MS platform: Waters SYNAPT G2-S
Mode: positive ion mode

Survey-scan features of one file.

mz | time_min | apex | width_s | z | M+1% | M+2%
479.334 | 9.49 | 5.0e2 | 9 | - | - | -
815.660 | 9.49 | 4.9e2 | 8 | - | - | -
776.577 | 9.49 | 3.9e2 | 22 | - | - | -
661.500 | 9.49 | 3.9e2 | 28 | - | - | -
668.618 | 9.51 | 5.0e3 | 11 | 1 | 54 | -
425.409 | 9.51 | 2.3e3 | 4 | 1 | 26 | -
774.593 | 9.51 | 2.1e3 | 4 | - | - | -
465.317 | 9.51 | 1.1e3 | 9 | - | - | -
512.377 | 9.51 | 4.7e2 | 7 | - | - | -
568.441 | 9.51 | 4.4e2 | 4 | - | - | -
368.425 | 9.52 | 7.6e3 | 5 | 1 | 24 | -
730.567 | 9.52 | 2.8e3 | 4 | 1 | 37 | 13
481.291 | 9.52 | 1.2e3 | 9 | 1 | 35 | -
469.326 | 9.52 | 4.7e2 | 9 | - | - | -
724.525 | 9.52 | 4.6e2 | 7 | - | - | -
795.643 | 9.52 | 4.5e2 | 13 | - | - | -
686.543 | 9.54 | 3.7e3 | 7 | - | - | -
284.295 | 9.54 | 1.9e3 | 3 | - | - | -
579.329 | 9.54 | 4.7e2 | 10 | - | - | -
826.629 | 9.54 | 4.3e2 | 13 | - | - | -
704.547 | 9.54 | 4.2e2 | 16 | - | - | -
777.537 | 9.54 | 3.8e2 | 40 | - | - | -
642.514 | 9.56 | 3.3e3 | 4 | - | - | -
670.625 | 9.56 | 7.8e2 | 10 | - | - | -
839.653 | 9.56 | 4.4e2 | 7 | - | - | -
688.520 | 9.56 | 4.1e2 | 28 | - | - | -
172.095 | 9.56 | 4.0e2 | 15 | - | - | -
598.489 | 9.58 | 3.9e3 | 4 | 1 | 29 | -
733.515 | 9.58 | 1.5e3 | 4 | 1 | 45 | -
962.728 | 9.58 | 1.2e3 | 5 | 1 | 34 | -
517.335 | 9.58 | 4.5e2 | 20 | - | - | -
612.466 | 9.58 | 3.8e2 | 15 | - | - | -
510.435 | 9.59 | 3.8e3 | 4 | - | - | -
554.462 | 9.59 | 3.7e3 | 4 | 1 | 36 | -
385.234 | 9.59 | 1.3e3 | 9 | - | - | -
733.535 | 9.59 | 1.0e3 | 11 | - | - | -
490.383 | 9.59 | 5.2e2 | 5 | - | - | -
405.357 | 9.61 | 3.1e3 | 4 | - | - | -
689.489 | 9.61 | 2.5e3 | 4 | 1 | 31 | -
466.410 | 9.61 | 2.2e3 | 4 | - | - | -
399.287 | 9.61 | 6.5e2 | 7 | - | - | -
481.870 | 9.61 | 6.1e2 | 6 | - | - | -
391.343 | 9.61 | 5.2e2 | 11 | - | - | -
347.315 | 9.61 | 4.5e2 | 17 | - | - | -
751.610 | 9.61 | 4.4e2 | 21 | - | - | -
760.599 | 9.61 | 4.0e2 | 22 | - | - | -
561.358 | 9.61 | 3.8e2 | 9 | - | - | -
645.463 | 9.63 | 4.4e3 | 3 | 2 | 59 | -
667.477 | 9.63 | 2.7e3 | 3 | 2 | 62 | -
738.573 | 9.63 | 7.6e2 | 10 | 1 | 45 | -
776.551 | 9.63 | 5.1e2 | 9 | - | - | -
717.563 | 9.63 | 5.0e2 | 40 | - | - | -
906.682 | 9.63 | 4.2e2 | 13 | - | - | -
670.492 | 9.63 | 4.0e2 | 6 | - | - | -
594.360 | 9.63 | 3.8e2 | 11 | - | - | -
623.451 | 9.64 | 4.9e3 | 4 | 1 | 34 | -
656.498 | 9.64 | 4.5e2 | 10 | - | - | -
601.437 | 9.66 | 5.3e3 | 5 | 1 | 28 | -
593.419 | 9.66 | 8.4e2 | 10 | - | - | -
506.316 | 9.66 | 7.1e2 | 39 | - | - | -
771.564 | 9.66 | 6.2e2 | 5 | - | - | -
435.368 | 9.66 | 6.1e2 | 9 | - | - | -
540.446 | 9.68 | 1.4e3 | 10 | 1 | 33 | -
584.473 | 9.68 | 1.2e3 | 9 | 1 | 30 | -
496.419 | 9.68 | 9.2e2 | 9 | 1 | 36 | -
628.501 | 9.68 | 8.5e2 | 11 | - | - | -
452.394 | 9.68 | 4.8e2 | 8 | - | - | -
716.551 | 9.68 | 3.9e2 | 12 | - | - | -
535.398 | 9.71 | 4.1e3 | 4 | - | - | -
557.411 | 9.71 | 3.3e3 | 5 | - | - | -
776.623 | 9.71 | 2.1e3 | 12 | 1 | 46 | -
521.382 | 9.71 | 1.5e3 | 11 | - | - | -
638.607 | 9.71 | 1.5e3 | 12 | 1 | 37 | -
439.426 | 9.71 | 1.0e3 | 6 | - | - | -
797.554 | 9.71 | 7.1e2 | 26 | 1 | 49 | -
392.312 | 9.71 | 6.7e2 | 5 | - | - | -
747.549 | 9.71 | 6.3e2 | 26 | - | - | -
694.634 | 9.71 | 6.1e2 | 39 | - | - | -
782.586 | 9.71 | 5.9e2 | 16 | 1 | 48 | -
283.263 | 9.71 | 4.9e2 | 9 | - | - | -
783.602 | 9.71 | 4.8e2 | 17 | - | - | -
827.650 | 9.71 | 4.6e2 | 23 | - | - | -
781.578 | 9.71 | 4.5e2 | 19 | - | - | -
335.127 | 9.71 | 3.8e2 | 9 | - | - | -
513.386 | 9.72 | 3.4e3 | 3 | - | - | -
423.322 | 9.72 | 1.2e3 | 6 | - | - | -
797.558 | 9.72 | 8.2e2 | 6 | - | - | -
738.561 | 9.72 | 5.7e2 | 10 | - | - | -
737.552 | 9.72 | 5.7e2 | 12 | - | - | -
753.530 | 9.72 | 4.9e2 | 15 | - | - | -
291.141 | 9.72 | 4.2e2 | 37 | - | - | -
491.373 | 9.74 | 2.3e3 | 3 | - | - | -
414.431 | 9.74 | 6.4e2 | 5 | - | - | -
816.609 | 9.74 | 5.5e2 | 9 | 1 | 69 | -
335.168 | 9.74 | 4.4e2 | 31 | - | - | -
860.630 | 9.74 | 4.0e2 | 12 | - | - | -
746.555 | 9.74 | 3.8e2 | 11 | - | - | -
469.357 | 9.76 | 9.0e2 | 6 | - | - | -
772.573 | 9.76 | 8.1e2 | 7 | 1 | 78 | -
728.545 | 9.76 | 6.6e2 | 9 | - | - | -
